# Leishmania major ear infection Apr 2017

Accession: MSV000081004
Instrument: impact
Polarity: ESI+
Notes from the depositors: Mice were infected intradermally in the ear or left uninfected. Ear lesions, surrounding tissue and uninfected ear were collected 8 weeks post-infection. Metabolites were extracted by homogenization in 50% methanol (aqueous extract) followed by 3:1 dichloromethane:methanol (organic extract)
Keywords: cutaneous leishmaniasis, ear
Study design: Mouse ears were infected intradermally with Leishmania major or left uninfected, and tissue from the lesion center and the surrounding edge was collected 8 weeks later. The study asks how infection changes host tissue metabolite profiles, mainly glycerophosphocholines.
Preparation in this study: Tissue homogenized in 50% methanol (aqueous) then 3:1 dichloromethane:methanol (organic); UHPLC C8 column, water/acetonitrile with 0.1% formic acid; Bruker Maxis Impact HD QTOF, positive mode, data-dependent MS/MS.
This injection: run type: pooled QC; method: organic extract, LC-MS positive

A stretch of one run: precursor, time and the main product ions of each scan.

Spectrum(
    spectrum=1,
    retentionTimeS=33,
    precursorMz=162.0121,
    productMz=[84.0522, 84.9666, 102.9746, 104.0031, 115.0109, 116.0735, 120.9861, 123.0106, 124.9804, 133.9836, 134.9466, 142.9886, 151.9931, 152.9597],
    relInt=[331, 1000, 159, 256, 134, 134, 225, 162, 169, 391, 144, 497, 309, 128]
)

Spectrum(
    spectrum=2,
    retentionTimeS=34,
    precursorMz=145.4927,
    productMz=[78.9829, 84.0503, 84.9682, 100.0186, 104.0000, 105.0072, 115.0116, 115.9705, 118.9490, 119.0384, 124.9790, 128.0561, 133.9874, 142.9883],
    relInt=[132, 162, 423, 107, 146, 110, 132, 88, 88, 88, 289, 104, 269, 1000]
)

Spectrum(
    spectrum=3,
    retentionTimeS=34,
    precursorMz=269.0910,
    productMz=[94.0456, 110.0376, 110.0747, 134.9488, 136.0660, 137.0507, 138.0566, 157.0111, 170.9692, 198.9639, 218.9639, 234.9553, 235.9635, 236.9500],
    relInt=[54, 142, 102, 64, 142, 1000, 77, 52, 55, 61, 76, 84, 51, 84]
)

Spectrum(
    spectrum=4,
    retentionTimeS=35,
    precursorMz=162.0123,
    productMz=[84.9629, 93.0290, 97.0042, 97.0130, 103.0650, 104.0006, 115.9742, 124.9821, 125.9865, 128.9880, 132.0309, 133.9861, 142.9892, 143.9965],
    relInt=[205, 144, 182, 212, 170, 489, 155, 197, 186, 163, 174, 174, 1000, 170]
)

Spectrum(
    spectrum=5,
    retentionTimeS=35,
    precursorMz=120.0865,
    productMz=[77.0429, 78.9746, 84.9675, 91.0620, 93.0753, 96.9995, 102.9364, 103.0602, 104.0028, 104.0610, 105.0511, 113.0066, 116.1064, 120.0865],
    relInt=[57, 58, 69, 102, 94, 71, 66, 1000, 85, 54, 269, 65, 44, 759]
)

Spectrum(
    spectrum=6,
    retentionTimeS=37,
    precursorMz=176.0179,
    productMz=[79.0050, 84.9669, 88.9590, 97.0130, 98.0173, 100.9984, 120.9864, 132.0486, 133.0654, 138.9544, 156.9792, 157.9661, 158.9759, 172.9675],
    relInt=[556, 1000, 179, 462, 152, 161, 206, 175, 188, 238, 309, 188, 166, 157]
)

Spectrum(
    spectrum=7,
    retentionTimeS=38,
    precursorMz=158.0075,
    productMz=[78.9948, 90.9543, 97.0115, 104.0033, 106.9684, 116.9372, 124.9800, 133.9852, 134.9878, 136.9584, 142.9891, 143.9910, 151.9939, 152.9586],
    relInt=[70, 35, 88, 185, 34, 39, 134, 573, 55, 43, 1000, 87, 58, 51]
)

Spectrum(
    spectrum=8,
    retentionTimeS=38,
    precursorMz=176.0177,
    productMz=[79.0045, 84.9674, 86.0077, 87.0540, 97.0160, 102.9930, 106.9993, 124.9760, 138.9602, 150.9641, 156.9680, 158.9602, 170.9684, 173.0040],
    relInt=[196, 1000, 103, 125, 103, 128, 157, 128, 189, 128, 448, 160, 189, 132]
)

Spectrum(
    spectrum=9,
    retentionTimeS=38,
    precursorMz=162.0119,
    productMz=[79.0043, 84.9670, 94.9973, 104.0027, 111.0309, 113.9894, 115.9741, 119.0359, 133.9855, 134.9486, 136.9539, 138.9937, 142.9895, 152.9599],
    relInt=[168, 510, 307, 490, 168, 203, 173, 203, 678, 193, 183, 248, 1000, 401]
)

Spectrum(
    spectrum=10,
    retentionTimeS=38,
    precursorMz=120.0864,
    productMz=[77.0456, 78.9922, 84.9676, 90.9539, 91.0628, 93.0782, 95.0565, 97.0007, 100.9473, 103.0606, 104.0030, 104.0654, 105.0521, 120.0871],
    relInt=[111, 145, 109, 74, 180, 45, 133, 196, 49, 1000, 48, 154, 234, 581]
)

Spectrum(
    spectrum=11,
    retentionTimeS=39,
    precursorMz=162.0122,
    productMz=[84.9674, 90.9580, 104.0018, 105.9999, 110.9809, 115.9809, 123.0068, 125.9669, 133.9876, 134.9460, 134.9826, 135.9431, 142.9897, 147.0009],
    relInt=[440, 127, 488, 83, 74, 85, 81, 72, 470, 70, 79, 79, 1000, 77]
)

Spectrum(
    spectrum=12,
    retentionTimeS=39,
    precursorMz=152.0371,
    productMz=[79.0044, 82.0498, 86.9990, 100.0320, 107.9755, 110.0397, 124.9832, 125.0120, 130.1073, 130.9705, 133.9879, 134.9463, 135.9272, 136.9609],
    relInt=[602, 320, 738, 243, 311, 369, 233, 243, 243, 291, 388, 1000, 262, 301]
)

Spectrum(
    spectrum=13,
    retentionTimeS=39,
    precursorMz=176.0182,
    productMz=[84.9665, 97.0149, 102.9773, 106.9986, 108.0325, 116.9822, 125.0137, 131.0059, 134.9455, 134.9938, 138.9583, 156.9507, 156.9676, 170.9676],
    relInt=[1000, 909, 599, 417, 198, 353, 193, 225, 214, 193, 198, 225, 390, 203]
)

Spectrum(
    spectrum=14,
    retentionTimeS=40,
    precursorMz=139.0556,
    productMz=[87.0110, 93.0524, 95.0694, 96.9939, 104.0064, 112.0436, 116.0051, 120.9300, 121.0443, 122.0461, 133.9809, 135.9472, 135.9993, 139.0532],
    relInt=[108, 751, 260, 97, 126, 97, 119, 87, 1000, 173, 119, 116, 87, 271]
)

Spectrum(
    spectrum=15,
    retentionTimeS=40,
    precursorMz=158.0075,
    productMz=[79.0046, 84.9686, 97.0148, 97.9649, 104.0040, 106.9973, 115.9730, 124.9795, 125.0088, 133.9854, 142.9902, 143.9915, 151.9993, 152.9559],
    relInt=[114, 69, 153, 63, 154, 111, 101, 139, 66, 560, 1000, 75, 52, 68]
)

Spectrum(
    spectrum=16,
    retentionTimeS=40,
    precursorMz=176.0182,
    productMz=[79.0065, 84.9675, 87.0016, 97.0137, 100.9972, 102.9783, 106.9958, 125.0042, 135.0019, 138.9685, 151.9445, 152.9582, 156.9731, 158.9736],
    relInt=[329, 1000, 196, 135, 135, 249, 122, 284, 260, 146, 130, 166, 351, 191]
)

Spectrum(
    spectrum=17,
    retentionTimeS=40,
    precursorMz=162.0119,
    productMz=[84.0514, 84.9669, 94.9983, 102.9873, 104.0026, 106.9698, 113.0073, 115.9807, 116.9766, 133.9846, 134.9454, 142.9898, 144.9896, 152.9580],
    relInt=[106, 424, 117, 106, 329, 120, 216, 194, 166, 304, 131, 1000, 145, 106]
)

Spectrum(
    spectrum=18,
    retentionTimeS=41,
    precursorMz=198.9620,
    productMz=[84.9660, 102.9770, 120.9880, 134.9495, 138.9914, 152.9583, 156.9671, 158.9780, 170.9715, 174.9821, 175.9807, 176.9756, 188.9801, 194.9941],
    relInt=[422, 221, 211, 446, 137, 147, 1000, 274, 137, 696, 211, 235, 794, 667]
)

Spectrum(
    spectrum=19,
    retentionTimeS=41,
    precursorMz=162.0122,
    productMz=[78.9934, 84.0488, 84.9666, 89.9492, 95.0015, 97.0024, 102.9751, 104.0030, 117.0055, 120.9841, 133.9872, 134.9842, 142.9888, 152.9572],
    relInt=[112, 119, 541, 147, 136, 200, 142, 444, 103, 103, 526, 134, 1000, 99]
)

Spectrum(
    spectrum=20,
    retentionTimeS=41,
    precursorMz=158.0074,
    productMz=[90.9556, 97.0021, 97.0142, 104.0021, 116.9717, 124.9801, 125.0070, 133.9851, 134.9490, 134.9848, 142.9901, 143.9892, 151.9949, 152.9531],
    relInt=[61, 49, 81, 158, 43, 107, 99, 392, 55, 73, 1000, 133, 48, 43]
)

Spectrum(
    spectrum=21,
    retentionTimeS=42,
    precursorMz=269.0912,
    productMz=[84.9653, 94.0459, 102.9744, 110.0396, 119.0448, 136.0667, 137.0511, 138.0524, 152.0625, 172.9590, 186.9457, 188.9750, 200.9589, 236.9551],
    relInt=[66, 44, 36, 101, 54, 102, 1000, 43, 53, 46, 36, 40, 40, 41]
)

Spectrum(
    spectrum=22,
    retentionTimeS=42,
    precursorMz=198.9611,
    productMz=[84.9656, 102.9759, 128.9877, 134.9427, 140.0714, 152.9613, 156.9765, 170.9713, 174.9781, 176.9824, 189.0128, 191.0070, 192.9864, 194.9948],
    relInt=[357, 171, 117, 114, 140, 209, 154, 166, 1000, 200, 117, 114, 214, 243]
)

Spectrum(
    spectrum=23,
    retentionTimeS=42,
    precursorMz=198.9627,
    productMz=[84.9691, 90.9326, 90.9541, 134.9498, 148.9861, 154.9498, 168.9780, 170.9671, 174.9777, 176.9811, 188.9745, 190.9665, 192.9895, 194.9935],
    relInt=[885, 194, 242, 335, 207, 207, 211, 463, 1000, 555, 256, 247, 313, 238]
)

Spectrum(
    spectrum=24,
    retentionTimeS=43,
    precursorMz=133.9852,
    productMz=[76.9887, 84.9655, 86.1023, 91.0584, 94.9978, 97.0133, 97.9505, 104.0019, 111.9674, 114.9568, 116.9360, 123.9976, 124.9794, 133.9853],
    relInt=[108, 51, 54, 77, 109, 223, 51, 458, 54, 54, 157, 60, 301, 1000]
)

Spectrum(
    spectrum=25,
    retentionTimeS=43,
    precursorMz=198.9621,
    productMz=[84.9669, 107.0022, 117.9433, 118.9543, 125.0105, 131.0108, 152.9606, 156.9716, 158.9657, 170.9658, 174.9794, 176.9797, 192.9956, 194.9917],
    relInt=[480, 122, 133, 159, 136, 136, 199, 196, 240, 225, 1000, 295, 125, 210]
)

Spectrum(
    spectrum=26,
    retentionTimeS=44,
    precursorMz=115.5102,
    productMz=[74.9383, 85.9891, 87.0487, 104.0028, 113.0317],
    relInt=[85, 92, 99, 1000, 39]
)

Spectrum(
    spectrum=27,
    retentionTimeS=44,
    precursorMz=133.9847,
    productMz=[85.0528, 86.9607, 88.9614, 90.9218, 95.0014, 104.0032, 115.9757, 116.9385, 117.0744, 124.9559, 124.9813, 125.0100, 131.0753, 133.9843],
    relInt=[48, 53, 76, 44, 46, 217, 98, 75, 38, 45, 123, 45, 36, 1000]
)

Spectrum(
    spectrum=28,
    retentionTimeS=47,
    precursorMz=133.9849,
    productMz=[78.9934, 80.9945, 87.0019, 88.9994, 94.9982, 97.0006, 97.0154, 97.9667, 104.0022, 106.9698, 124.9806, 125.1176, 125.9762, 133.9846],
    relInt=[149, 63, 61, 58, 59, 147, 96, 124, 322, 85, 167, 68, 76, 1000]
)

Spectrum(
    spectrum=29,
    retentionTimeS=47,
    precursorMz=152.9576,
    productMz=[79.0043, 82.0362, 84.0506, 94.9939, 97.0159, 98.0448, 106.9997, 113.0038, 116.9387, 125.0089, 134.9465, 136.0200, 142.9920, 152.9580],
    relInt=[272, 134, 151, 105, 433, 134, 131, 161, 226, 118, 616, 111, 121, 1000]
)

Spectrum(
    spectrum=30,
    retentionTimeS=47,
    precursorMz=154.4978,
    productMz=[90.9575, 94.9967, 97.0041, 104.0013, 109.0446, 113.0087, 115.9741, 124.9813, 133.9854, 134.9874, 137.0393, 142.9903, 151.9953, 152.9613],
    relInt=[115, 176, 232, 346, 142, 165, 344, 204, 857, 103, 98, 1000, 165, 120]
)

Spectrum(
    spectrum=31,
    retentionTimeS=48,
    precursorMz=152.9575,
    productMz=[82.0781, 84.0521, 85.9618, 90.9079, 90.9531, 97.0139, 109.0481, 110.0665, 116.9332, 118.9288, 125.0077, 134.9477, 135.9484, 152.9549],
    relInt=[264, 165, 214, 143, 132, 1000, 132, 159, 236, 126, 286, 879, 214, 517]
)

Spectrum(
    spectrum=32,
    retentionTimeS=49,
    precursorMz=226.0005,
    productMz=[84.9670, 90.9559, 102.9749, 120.9859, 130.0709, 138.9664, 152.9561, 156.9698, 174.9887, 184.9726, 188.9778, 190.9654, 192.9560, 212.9281],
    relInt=[709, 160, 188, 230, 169, 188, 202, 197, 845, 1000, 521, 160, 164, 160]
)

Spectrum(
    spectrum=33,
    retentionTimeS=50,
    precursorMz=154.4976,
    productMz=[82.0373, 87.0020, 94.9967, 99.0196, 104.0009, 110.9829, 115.9773, 128.9935, 133.9853, 136.9408, 142.9651, 142.9894, 143.1846, 152.9636],
    relInt=[78, 96, 65, 94, 201, 65, 107, 157, 1000, 88, 71, 507, 71, 63]
)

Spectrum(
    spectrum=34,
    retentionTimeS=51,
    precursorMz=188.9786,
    productMz=[84.9670, 90.9532, 102.9780, 118.0749, 120.9883, 123.0184, 137.9758, 140.9712, 143.0765, 152.9549, 162.0085, 170.9125, 170.9679, 174.9797],
    relInt=[1000, 111, 111, 107, 97, 69, 84, 90, 69, 139, 76, 69, 86, 193]
)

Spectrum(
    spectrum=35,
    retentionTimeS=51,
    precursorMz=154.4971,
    productMz=[80.9441, 81.0414, 85.9935, 97.0139, 99.0008, 105.0117, 124.9736, 133.9857, 135.0057, 136.9370, 137.0399, 142.9891, 148.9971, 152.9565],
    relInt=[79, 70, 70, 60, 58, 100, 168, 586, 122, 136, 124, 1000, 62, 154]
)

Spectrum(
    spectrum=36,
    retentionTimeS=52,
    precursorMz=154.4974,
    productMz=[76.9917, 90.9542, 94.9967, 96.9996, 97.0154, 104.0033, 116.9372, 124.9808, 128.9894, 133.9857, 134.0460, 134.9473, 137.0405, 142.9906],
    relInt=[122, 188, 147, 90, 147, 500, 90, 351, 111, 516, 141, 133, 299, 1000]
)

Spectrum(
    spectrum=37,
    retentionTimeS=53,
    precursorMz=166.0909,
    productMz=[79.0615, 84.9665, 91.0601, 93.0763, 102.9763, 103.0602, 105.0503, 120.0863, 121.0887],
    relInt=[63, 162, 33, 65, 33, 406, 45, 1000, 70]
)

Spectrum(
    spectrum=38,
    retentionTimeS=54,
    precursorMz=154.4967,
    productMz=[77.0043, 93.0312, 97.0158, 97.9679, 99.0267, 99.0520, 104.0021, 116.9361, 133.9856, 134.9475, 137.0393, 137.9674, 142.9903, 152.9575],
    relInt=[48, 54, 127, 50, 56, 76, 301, 64, 211, 73, 59, 79, 1000, 113]
)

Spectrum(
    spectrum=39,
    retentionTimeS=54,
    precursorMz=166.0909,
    productMz=[79.0602, 84.9670, 93.0768, 103.0609, 104.0623, 105.0505, 120.0861, 121.0900],
    relInt=[68, 250, 88, 430, 31, 54, 1000, 60]
)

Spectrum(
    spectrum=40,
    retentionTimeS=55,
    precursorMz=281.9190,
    productMz=[91.0585, 120.0839, 155.9904, 185.9404, 193.9363, 194.1535, 222.9533, 228.8748, 234.9562, 237.8895, 245.9016, 263.9080, 266.8520, 272.9486],
    relInt=[100, 172, 102, 144, 108, 94, 119, 102, 97, 139, 127, 1000, 111, 94]
)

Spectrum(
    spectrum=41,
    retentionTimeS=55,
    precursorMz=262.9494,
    productMz=[84.0513, 84.9684, 98.9819, 107.9700, 136.9386, 174.9925, 198.9318, 216.9490, 220.9589, 226.9271, 234.9534, 236.9451, 244.9413, 252.9682],
    relInt=[193, 174, 202, 160, 183, 272, 221, 183, 183, 211, 1000, 239, 244, 427]
)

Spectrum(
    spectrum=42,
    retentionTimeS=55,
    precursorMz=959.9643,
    productMz=[80.9576, 95.0123, 177.9765, 210.9655, 296.9774, 339.9389, 391.9608, 433.9088, 590.2711, 695.8344, 814.0921, 922.0083, 957.9968, 959.9579],
    relInt=[86, 151, 86, 114, 111, 102, 129, 102, 92, 98, 89, 172, 89, 1000]
)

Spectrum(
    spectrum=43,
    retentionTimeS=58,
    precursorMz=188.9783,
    productMz=[78.0973, 83.0287, 84.9667, 91.0571, 102.9757, 105.0452, 118.0714, 118.9723, 119.9598, 131.9724, 137.0154, 144.0797, 156.9649, 170.9661],
    relInt=[143, 93, 1000, 87, 147, 100, 220, 150, 90, 167, 107, 127, 113, 147]
)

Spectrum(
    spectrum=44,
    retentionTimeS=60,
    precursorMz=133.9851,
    productMz=[79.0062, 84.0229, 86.9727, 94.9990, 104.0028, 105.0069, 106.9993, 113.0075, 113.9924, 116.9358, 117.0098, 124.9819, 128.1634, 133.9862],
    relInt=[92, 72, 66, 205, 131, 96, 66, 60, 64, 138, 64, 407, 72, 1000]
)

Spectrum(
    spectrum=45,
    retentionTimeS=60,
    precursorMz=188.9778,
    productMz=[84.9668, 86.1035, 91.0638, 92.9551, 97.9768, 102.9794, 115.0719, 118.0716, 120.9877, 134.9462, 142.0697, 142.9920, 146.0645, 171.9793],
    relInt=[1000, 163, 112, 105, 184, 299, 139, 340, 156, 163, 187, 109, 245, 112]
)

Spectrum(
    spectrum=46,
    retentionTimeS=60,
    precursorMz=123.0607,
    productMz=[79.0061, 80.0566, 80.9890, 84.9691, 96.0005, 97.0120, 104.0014, 108.0018, 115.9764, 123.0600],
    relInt=[79, 443, 38, 146, 43, 45, 166, 59, 50, 1000]
)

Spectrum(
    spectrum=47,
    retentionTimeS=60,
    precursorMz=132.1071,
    productMz=[79.0057, 84.9667, 86.1046, 89.9574, 90.9542, 94.9999, 96.9979, 97.0119, 97.9709, 98.0198, 102.9774, 104.0004, 123.0188, 126.9982],
    relInt=[54, 1000, 574, 74, 66, 117, 99, 92, 97, 79, 158, 326, 61, 66]
)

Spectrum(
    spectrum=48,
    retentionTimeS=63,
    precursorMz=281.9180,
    productMz=[120.0889, 130.8919, 200.9549, 203.9373, 212.9221, 227.8821, 234.9486, 239.9375, 245.9006, 255.8994, 262.9449, 263.9088, 265.9076, 281.9149],
    relInt=[108, 83, 102, 119, 98, 91, 91, 91, 139, 89, 104, 1000, 104, 191]
)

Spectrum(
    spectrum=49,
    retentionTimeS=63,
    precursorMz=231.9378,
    productMz=[84.9687, 85.0343, 90.9514, 147.0969, 168.9216, 184.9724, 186.9426, 201.9261, 203.9420, 204.9561, 212.9235, 213.9251, 216.9492, 227.9758],
    relInt=[430, 823, 430, 456, 468, 595, 557, 557, 595, 443, 1000, 696, 583, 519]
)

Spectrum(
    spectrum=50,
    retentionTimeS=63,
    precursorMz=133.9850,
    productMz=[75.0941, 85.9935, 94.9950, 97.0149, 97.9626, 104.0037, 105.9982, 113.0103, 115.9703, 115.9842, 116.9340, 124.9808, 125.9757, 133.9848],
    relInt=[37, 40, 101, 128, 55, 250, 46, 67, 64, 51, 47, 395, 66, 1000]
)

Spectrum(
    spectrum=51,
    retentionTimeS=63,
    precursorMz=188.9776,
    productMz=[84.0535, 84.9667, 111.0254, 118.0719, 120.9855, 128.9928, 140.9878, 143.0722, 144.0989, 146.0667, 152.9601, 159.9759, 167.0352, 174.9733],
    relInt=[88, 1000, 86, 388, 107, 91, 142, 152, 136, 99, 203, 104, 83, 254]
)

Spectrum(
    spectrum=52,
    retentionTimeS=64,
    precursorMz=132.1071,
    productMz=[79.0046, 84.9664, 85.0350, 85.9937, 86.1032, 87.1124, 87.9863, 90.9555, 102.9772, 104.0028, 105.0466, 120.9856, 124.9831],
    relInt=[35, 1000, 35, 55, 193, 45, 52, 34, 156, 224, 39, 74, 148]
)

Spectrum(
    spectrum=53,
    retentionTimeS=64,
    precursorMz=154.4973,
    productMz=[93.0238, 97.0141, 97.9655, 104.0005, 110.0174, 115.0162, 124.0148, 133.9833, 135.9486, 136.9401, 142.9533, 142.9899, 147.0012, 152.9545],
    relInt=[59, 90, 58, 107, 65, 56, 63, 450, 87, 73, 56, 1000, 54, 75]
)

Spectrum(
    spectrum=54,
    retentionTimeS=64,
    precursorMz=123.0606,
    productMz=[79.0519, 80.0567, 84.9662, 93.0314, 95.0561, 96.0048, 96.0505, 97.0129, 100.0058, 104.0020, 113.0042, 115.0100, 117.0099, 123.0607],
    relInt=[60, 839, 57, 72, 72, 74, 119, 77, 67, 285, 84, 69, 57, 1000]
)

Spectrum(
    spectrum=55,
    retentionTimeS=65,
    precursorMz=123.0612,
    productMz=[76.9877, 78.0427, 80.0398, 80.0565, 84.0198, 85.9694, 88.9979, 94.9988, 96.0525, 97.0145, 104.0015, 105.0735, 113.0087, 123.0597],
    relInt=[169, 199, 123, 661, 148, 81, 153, 377, 513, 148, 263, 229, 229, 1000]
)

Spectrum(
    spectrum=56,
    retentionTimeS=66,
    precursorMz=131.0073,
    productMz=[81.0395, 84.0886, 84.9665, 88.9592, 88.9985, 94.9966, 102.0278, 102.9783, 103.0535, 104.0044, 104.9507, 104.9993, 105.0110, 115.0048],
    relInt=[78, 70, 1000, 209, 109, 190, 118, 588, 85, 98, 74, 98, 87, 126]
)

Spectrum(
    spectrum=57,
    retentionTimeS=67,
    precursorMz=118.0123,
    productMz=[78.9890, 81.9843, 85.9931, 91.0642, 92.0562, 94.9961, 103.0609, 104.0026, 105.9975],
    relInt=[74, 67, 151, 86, 61, 51, 59, 1000, 47]
)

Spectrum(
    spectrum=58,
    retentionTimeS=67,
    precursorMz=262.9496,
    productMz=[84.9669, 85.0325, 120.0891, 133.9889, 136.9395, 142.9888, 174.9869, 198.9371, 202.9971, 215.9424, 234.9544, 244.9375, 252.9608, 262.9502],
    relInt=[578, 100, 150, 133, 106, 206, 146, 140, 116, 126, 1000, 316, 262, 156]
)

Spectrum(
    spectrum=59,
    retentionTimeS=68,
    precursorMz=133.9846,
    productMz=[78.9959, 90.0063, 90.9545, 92.9551, 94.9985, 104.0031, 105.0765, 107.0012, 110.9777, 114.9948, 115.9727, 124.9797, 125.0097, 133.9838],
    relInt=[44, 39, 39, 40, 97, 178, 39, 46, 44, 57, 123, 204, 46, 1000]
)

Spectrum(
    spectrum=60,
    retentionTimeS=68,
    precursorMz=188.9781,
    productMz=[84.9670, 91.0609, 100.9497, 102.9763, 105.0522, 116.0573, 116.9916, 118.0720, 120.0918, 134.9489, 135.0168, 136.9570, 143.0780, 146.0631],
    relInt=[1000, 130, 103, 221, 127, 121, 94, 414, 106, 100, 139, 187, 127, 187]
)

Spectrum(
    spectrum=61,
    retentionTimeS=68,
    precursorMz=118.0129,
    productMz=[78.9928, 79.9963, 85.9938, 94.9975, 95.0374, 97.0005, 104.0007, 113.0051],
    relInt=[102, 108, 134, 604, 37, 365, 1000, 171]
)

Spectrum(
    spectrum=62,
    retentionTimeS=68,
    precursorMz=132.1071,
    productMz=[78.9911, 84.9663, 85.9708, 86.1041, 94.9971, 101.0255, 102.9757, 104.0005, 107.9972, 110.9832, 113.0068, 115.9761, 120.9872, 124.9777],
    relInt=[112, 1000, 66, 229, 141, 66, 445, 399, 88, 63, 83, 83, 107, 255]
)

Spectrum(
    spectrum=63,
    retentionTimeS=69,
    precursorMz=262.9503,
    productMz=[84.9670, 107.0901, 124.9820, 144.9870, 152.9619, 174.9924, 200.9582, 216.9436, 234.9529, 238.8994, 244.9380, 252.9686, 254.9617, 262.9497],
    relInt=[419, 115, 133, 176, 111, 237, 147, 373, 1000, 115, 211, 333, 244, 215]
)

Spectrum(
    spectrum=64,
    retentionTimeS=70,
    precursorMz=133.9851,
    productMz=[85.9928, 88.9571, 89.9767, 91.9587, 94.9964, 97.0023, 104.0030, 106.9721, 115.9731, 116.9377, 116.9714, 117.0072, 124.9787, 133.9864],
    relInt=[142, 56, 82, 60, 49, 138, 241, 62, 142, 62, 56, 56, 629, 1000]
)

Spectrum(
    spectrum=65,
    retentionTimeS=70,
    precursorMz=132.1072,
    productMz=[84.9668, 85.9905, 86.1035, 90.9544, 94.9967, 97.0028, 102.9755, 103.0436, 104.0026, 106.9666, 115.9741, 116.9382, 120.9849, 124.9810],
    relInt=[1000, 61, 269, 51, 143, 61, 69, 41, 127, 56, 56, 40, 69, 58]
)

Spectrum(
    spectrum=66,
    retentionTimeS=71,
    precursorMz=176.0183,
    productMz=[79.0041, 84.9660, 88.9605, 95.0162, 97.0157, 102.9784, 113.0137, 134.9422, 136.0040, 138.9695, 152.9672, 156.9676, 158.9748, 167.0261],
    relInt=[178, 1000, 166, 106, 360, 130, 112, 157, 118, 290, 139, 626, 347, 224]
)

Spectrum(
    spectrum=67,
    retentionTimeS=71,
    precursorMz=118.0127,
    productMz=[76.9888, 85.9927, 94.9948, 95.0566, 97.0018, 98.9588, 102.0528, 104.0029, 105.9981, 108.9509, 113.0012],
    relInt=[129, 94, 210, 31, 203, 33, 38, 1000, 56, 37, 73]
)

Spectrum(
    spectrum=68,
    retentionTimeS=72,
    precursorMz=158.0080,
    productMz=[79.0052, 94.9979, 97.0140, 104.0040, 106.9968, 115.9766, 124.9802, 125.0084, 133.9849, 134.9855, 142.9904, 143.9893, 151.9965, 152.9581],
    relInt=[112, 64, 119, 176, 58, 150, 72, 100, 656, 64, 1000, 153, 108, 34]
)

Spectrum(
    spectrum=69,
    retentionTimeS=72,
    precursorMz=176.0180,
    productMz=[79.0037, 84.9675, 94.9982, 95.0155, 97.0064, 102.9752, 106.9996, 120.9865, 125.0104, 130.9748, 134.9501, 138.9579, 156.9650, 158.9804],
    relInt=[374, 906, 238, 280, 449, 467, 266, 369, 206, 215, 505, 402, 1000, 406]
)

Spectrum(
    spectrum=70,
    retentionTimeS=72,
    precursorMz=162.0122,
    productMz=[75.0333, 84.9670, 97.0038, 97.9997, 102.9775, 104.0023, 110.9850, 117.0060, 124.9803, 132.0135, 133.9857, 138.9763, 142.9565, 142.9895],
    relInt=[55, 294, 106, 53, 85, 211, 70, 55, 125, 68, 831, 63, 70, 1000]
)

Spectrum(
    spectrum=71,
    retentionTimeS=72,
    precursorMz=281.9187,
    productMz=[91.0604, 186.9418, 204.9611, 227.8939, 237.8858, 245.8966, 245.9356, 261.9194, 263.9095, 264.9146, 265.9039, 268.9045, 279.9261, 281.9183],
    relInt=[147, 147, 123, 132, 141, 242, 169, 144, 1000, 166, 120, 135, 169, 245]
)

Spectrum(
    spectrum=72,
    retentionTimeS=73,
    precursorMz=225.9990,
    productMz=[84.9473, 116.9193, 120.9578, 130.0381, 138.9452, 152.9549, 156.9786, 158.9938, 161.0242, 167.9728, 168.9957, 174.9890, 184.9737, 186.9401],
    relInt=[140, 179, 148, 188, 153, 166, 162, 162, 227, 188, 140, 1000, 393, 183]
)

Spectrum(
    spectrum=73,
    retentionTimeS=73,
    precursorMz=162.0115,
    productMz=[84.9665, 88.9612, 94.9975, 97.0031, 104.0027, 105.0053, 106.9724, 124.9795, 133.9846, 134.9448, 134.9857, 142.9898, 143.0218, 152.9648],
    relInt=[397, 58, 158, 90, 214, 58, 154, 146, 529, 61, 64, 1000, 63, 108]
)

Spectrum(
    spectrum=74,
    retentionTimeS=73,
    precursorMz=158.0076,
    productMz=[90.9556, 94.9977, 97.0037, 97.0123, 104.0014, 124.9787, 125.0092, 133.9853, 134.9478, 134.9871, 142.9897, 143.9902, 144.9850, 152.9534],
    relInt=[74, 66, 98, 117, 91, 120, 63, 547, 65, 95, 1000, 86, 64, 67]
)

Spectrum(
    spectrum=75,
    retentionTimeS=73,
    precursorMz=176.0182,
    productMz=[78.9869, 79.0039, 84.9661, 90.9412, 95.0010, 97.0093, 125.0067, 138.9711, 148.0263, 149.0223, 156.9730, 158.9749, 168.9637, 172.9743],
    relInt=[105, 162, 1000, 97, 97, 199, 134, 136, 102, 162, 458, 114, 99, 222]
)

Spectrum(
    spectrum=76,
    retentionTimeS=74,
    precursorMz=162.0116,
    productMz=[78.9922, 84.9667, 93.0275, 97.0003, 102.9748, 104.0020, 115.9750, 120.9906, 124.9792, 127.9841, 133.9846, 135.9480, 138.9553, 142.9902],
    relInt=[111, 652, 87, 178, 148, 635, 224, 120, 117, 87, 509, 109, 109, 1000]
)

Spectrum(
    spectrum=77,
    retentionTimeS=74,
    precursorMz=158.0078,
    productMz=[97.0139, 104.0041, 106.9972, 115.9739, 124.9799, 133.9855, 134.9476, 134.9855, 142.9897, 143.9911],
    relInt=[144, 149, 38, 49, 67, 496, 35, 50, 1000, 47]
)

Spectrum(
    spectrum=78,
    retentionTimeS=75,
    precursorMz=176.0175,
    productMz=[78.9913, 84.9676, 97.0000, 102.9758, 104.0029, 120.9856, 125.0100, 138.9591, 140.9689, 152.9579, 156.9695, 158.9717, 168.9693, 170.9654],
    relInt=[220, 1000, 504, 398, 157, 208, 233, 318, 161, 445, 606, 250, 258, 165]
)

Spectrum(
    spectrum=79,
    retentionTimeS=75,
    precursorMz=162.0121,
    productMz=[84.0203, 84.9671, 97.0009, 102.9751, 104.0037, 115.9739, 123.0112, 124.9780, 126.0519, 133.9852, 134.9462, 136.9592, 142.9898, 152.9560],
    relInt=[79, 602, 236, 183, 583, 93, 90, 213, 95, 299, 137, 125, 1000, 208]
)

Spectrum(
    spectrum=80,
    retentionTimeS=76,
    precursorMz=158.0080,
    productMz=[79.0030, 97.0118, 97.9708, 104.0029, 106.9998, 124.9806, 125.0113, 133.9846, 134.9458, 134.9823, 142.9899, 143.9892, 152.9597],
    relInt=[57, 94, 47, 97, 63, 100, 44, 383, 43, 42, 1000, 79, 51]
)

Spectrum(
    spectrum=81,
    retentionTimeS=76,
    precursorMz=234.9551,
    productMz=[84.9675, 85.0325, 134.9832, 162.9759, 174.9893, 192.9909, 198.8839, 198.9323, 200.9637, 203.9399, 204.9495, 216.9448, 231.9421, 234.9549],
    relInt=[43, 46, 42, 69, 67, 43, 46, 81, 61, 42, 116, 97, 43, 1000]
)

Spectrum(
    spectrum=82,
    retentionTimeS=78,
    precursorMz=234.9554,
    productMz=[135.0144, 149.0199, 165.9720, 168.9254, 183.9138, 186.9448, 193.9674, 198.9367, 201.9285, 204.0849, 212.9628, 216.9418, 222.9446, 234.9540],
    relInt=[69, 63, 69, 158, 99, 93, 146, 105, 136, 65, 71, 209, 67, 1000]
)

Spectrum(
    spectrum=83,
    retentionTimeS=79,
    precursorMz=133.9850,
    productMz=[84.0137, 85.9935, 88.9571, 91.0619, 97.0136, 104.0029, 106.9687, 108.0007, 113.0086, 115.0152, 115.9741, 116.9375, 124.9805, 133.9849],
    relInt=[53, 109, 61, 48, 234, 267, 87, 51, 57, 77, 252, 155, 322, 1000]
)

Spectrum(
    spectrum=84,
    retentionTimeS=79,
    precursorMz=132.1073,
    productMz=[81.0030, 84.9664, 85.9903, 86.1048, 86.9623, 88.9594, 92.9478, 95.0525, 97.0136, 100.0336, 102.9760, 103.9974, 114.0672, 120.9846],
    relInt=[70, 1000, 101, 217, 133, 168, 104, 70, 70, 101, 351, 177, 93, 302]
)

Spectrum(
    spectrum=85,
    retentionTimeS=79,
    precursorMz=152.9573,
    productMz=[79.0028, 85.9912, 88.9600, 92.9965, 94.9979, 97.0123, 104.0011, 106.0725, 116.9405, 120.0786, 127.9671, 134.9479, 135.0017, 152.9574],
    relInt=[194, 137, 147, 114, 217, 375, 187, 107, 137, 100, 161, 1000, 120, 592]
)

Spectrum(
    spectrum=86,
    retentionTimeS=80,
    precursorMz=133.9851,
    productMz=[79.0042, 84.0195, 89.0037, 91.0616, 93.0258, 94.9984, 97.0125, 104.0039, 104.9990, 115.9737, 116.9354, 119.8989, 124.9803, 133.9858],
    relInt=[122, 55, 90, 70, 109, 164, 156, 213, 84, 95, 185, 61, 363, 1000]
)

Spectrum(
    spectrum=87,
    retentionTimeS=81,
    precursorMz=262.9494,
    productMz=[84.9665, 96.0465, 143.9865, 152.9609, 170.9539, 182.9389, 228.8991, 234.9530, 235.9600, 239.9515, 244.9376, 246.9135, 252.9617, 262.9529],
    relInt=[212, 171, 198, 180, 175, 180, 175, 1000, 180, 203, 346, 161, 290, 244]
)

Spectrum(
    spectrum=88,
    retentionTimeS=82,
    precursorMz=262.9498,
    productMz=[84.9631, 98.9814, 110.0746, 115.9759, 142.9871, 170.9655, 177.0163, 218.9580, 234.9550, 235.9574, 244.9377, 245.9345, 252.9620, 254.9751],
    relInt=[443, 195, 130, 163, 187, 159, 167, 297, 1000, 138, 159, 268, 378, 138]
)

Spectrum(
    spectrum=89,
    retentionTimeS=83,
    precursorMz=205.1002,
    productMz=[84.9665, 91.0608, 115.0610, 117.0620, 118.0703, 128.9908, 135.0012, 142.0711, 143.0760, 144.0866, 146.0651, 155.9810, 174.9890, 188.0724],
    relInt=[416, 333, 416, 257, 1000, 175, 241, 317, 285, 571, 775, 152, 175, 236]
)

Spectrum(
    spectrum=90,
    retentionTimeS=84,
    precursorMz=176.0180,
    productMz=[79.0068, 84.9653, 88.9590, 97.0041, 100.9957, 112.9972, 125.0063, 138.9559, 138.9687, 156.9652, 156.9791, 158.9715, 170.9669, 172.9996],
    relInt=[226, 1000, 214, 205, 193, 160, 121, 190, 151, 633, 431, 349, 126, 151]
)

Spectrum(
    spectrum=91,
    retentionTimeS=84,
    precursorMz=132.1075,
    productMz=[76.9881, 84.0216, 84.9462, 84.9667, 86.1036, 94.9758, 94.9985, 102.9784, 104.9844, 105.0082, 105.9977, 106.9697, 115.0583, 124.9791],
    relInt=[49, 46, 31, 1000, 63, 57, 66, 165, 48, 42, 57, 66, 37, 84]
)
